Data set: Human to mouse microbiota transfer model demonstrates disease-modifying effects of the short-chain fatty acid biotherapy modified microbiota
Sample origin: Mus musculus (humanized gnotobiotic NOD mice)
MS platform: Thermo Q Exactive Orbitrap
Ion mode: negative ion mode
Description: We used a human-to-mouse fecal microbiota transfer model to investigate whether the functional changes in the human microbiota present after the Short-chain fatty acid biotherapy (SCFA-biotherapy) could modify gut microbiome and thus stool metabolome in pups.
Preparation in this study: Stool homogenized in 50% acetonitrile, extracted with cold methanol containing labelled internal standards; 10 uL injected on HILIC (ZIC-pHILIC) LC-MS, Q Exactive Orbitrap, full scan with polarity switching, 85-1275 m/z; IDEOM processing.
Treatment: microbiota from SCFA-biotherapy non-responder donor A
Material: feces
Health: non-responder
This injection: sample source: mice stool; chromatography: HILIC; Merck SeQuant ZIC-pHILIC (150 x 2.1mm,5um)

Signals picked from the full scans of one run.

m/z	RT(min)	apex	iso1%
276.1193	4.69	1.9e6	-
638.3142	4.69	1.9e6	-
212.1055	4.69	1.9e6	-
456.2600	4.69	1.8e6	-
377.1725	4.69	1.7e6	-
206.1233	4.69	1.6e6	-
309.1701	4.69	1.6e6	-
342.2014	4.69	1.6e6	-
351.1814	4.69	1.6e6	-
304.1182	4.69	1.5e6	-
178.1104	4.69	1.3e6	-
188.0965	4.69	1.3e6	-
299.1332	4.69	1.2e6	-
527.2684	4.70	3.2e6	-
407.1761	4.70	3.2e6	-
200.5940	4.70	3.1e6	-
430.2254	4.70	2.8e6	-
214.6099	4.70	2.8e6	-
193.1158	4.70	2.8e6	-
402.1959	4.70	2.5e6	-
405.1917	4.70	2.5e6	-
315.1816	4.70	2.5e6	-
222.1187	4.70	2.4e6	-
303.2178	4.70	2.4e6	-
215.6175	4.70	2.3e6	-
333.1461	4.70	2.2e6	-
233.1123	4.70	2.1e6	-
539.2521	4.70	2.1e6	-
518.2622	4.70	2.0e6	-
221.1105	4.70	1.9e6	-
413.2539	4.70	1.7e6	-
470.2279	4.70	1.6e6	-
305.1877	4.70	1.5e6	-
633.5080	4.70	1.5e6	-
349.1637	4.70	1.4e6	-
199.0976	4.70	1.4e6	-
120.0124	4.70	1.3e6	-
187.0972	4.70	1.2e6	-
469.2269	4.72	3.1e6	-
326.1728	4.72	2.9e6	-
341.6590	4.72	2.4e6	-
228.0916	4.72	2.3e6	-
233.6040	4.72	2.2e6	-
471.2410	4.72	2.1e6	-
197.0918	4.72	2.1e6	-
206.0784	4.72	1.9e6	-
253.1448	4.72	1.9e6	-
490.2191	4.72	1.9e6	-
378.2027	4.72	1.8e6	-
222.6073	4.72	1.7e6	-
350.6646	4.72	1.5e6	-
244.1164	4.72	1.3e6	-
303.1815	4.72	1.2e6	-
235.1522	4.73	1.6e6	-
207.0860	4.73	1.6e6	-
197.1183	4.73	1.5e6	-
447.3118	4.76	1.0e6	-
490.3618	4.78	1.2e6	-
311.1624	4.79	2.2e6	-
363.1813	4.81	1.0e6	-
298.1304	4.82	2.1e6	-
332.1169	4.82	1.6e6	-
299.0561	4.82	1.5e6	-
363.1565	4.82	1.2e6	-
358.1230	4.84	2.9e6	-
365.2331	4.84	2.7e6	-
357.1670	4.84	2.3e6	-
367.1766	4.84	2.2e6	-
465.3229	4.84	2.1e6	-
347.0771	4.84	1.8e6	-
277.0719	4.84	1.8e6	-
341.1176	4.84	1.7e6	-
359.1254	4.84	1.7e6	-
425.2896	4.84	1.7e6	-
358.1427	4.84	1.3e6	-
350.1241	4.84	1.3e6	-
292.1216	4.84	1.3e6	-
321.0978	4.84	1.0e6	-
377.2905	4.84	9.3e5	-
324.1578	4.85	3.2e6	33
204.5929	4.85	3.1e6	-
325.1411	4.85	3.0e6	-
183.1027	4.85	3.0e6	-
329.1971	4.85	3.0e6	-
289.1108	4.85	3.0e6	-
653.3380	4.85	2.8e6	-
237.1130	4.85	2.8e6	-
215.6176	4.85	2.7e6	-
244.6057	4.85	2.6e6	-
364.1874	4.85	2.5e6	-
539.2504	4.85	2.5e6	-
202.0756	4.85	2.4e6	-
193.0703	4.85	2.4e6	-
293.1337	4.85	2.3e6	-
339.1808	4.85	2.3e6	-
399.2016	4.85	2.2e6	-
455.1741	4.85	2.1e6	-
334.1771	4.85	2.0e6	-
355.1762	4.85	2.0e6	-
271.1295	4.85	2.0e6	-
